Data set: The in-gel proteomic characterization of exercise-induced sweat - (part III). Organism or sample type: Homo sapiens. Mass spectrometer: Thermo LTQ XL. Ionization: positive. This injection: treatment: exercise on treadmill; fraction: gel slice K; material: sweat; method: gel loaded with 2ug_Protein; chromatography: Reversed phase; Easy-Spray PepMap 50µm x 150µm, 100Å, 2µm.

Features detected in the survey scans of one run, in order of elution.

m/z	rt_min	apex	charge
923.689	54.90	7.0e3	-
400.983	54.96	5.1e3	-
709.121	54.96	4.3e3	-
505.102	54.99	7.9e3	-
373.079	54.99	6.3e3	-
563.073	54.99	3.8e3	-
419.993	55.14	2.5e3	-
369.241	55.24	7.6e3	-
422.289	55.24	6.3e3	-
427.244	55.24	6.1e3	-
387.252	55.24	4.9e3	-
930.651	55.24	3.6e3	-
394.299	55.24	2.3e3	-
399.345	55.38	2.9e3	-
909.492	55.38	2.4e3	-
817.211	55.44	2.2e3	-
424.894	55.44	2.2e3	-
928.149	55.50	5.7e3	-
1112.781	55.50	3.6e3	-
353.229	55.50	1.9e3	-
535.264	55.50	1.8e3	-
657.233	55.62	1.9e3	-
425.152	55.68	3.3e3	-
890.232	55.68	2.7e3	-
652.142	55.68	1.8e3	-
353.247	55.76	4.4e4	-
429.259	55.76	2.8e4	-
424.304	55.76	2.6e4	-
389.267	55.76	2.5e4	-
371.257	55.76	1.9e4	-
432.083	55.76	3.0e3	-
435.234	55.89	9.5e3	-
927.316	55.89	4.8e3	-
434.881	55.89	3.4e3	-
542.969	55.89	3.2e3	-
815.212	55.89	2.5e3	-
929.985	56.02	2.7e3	2
923.290	56.09	2.4e3	-
404.239	56.17	5.8e3	-
1112.977	56.17	4.8e3	-
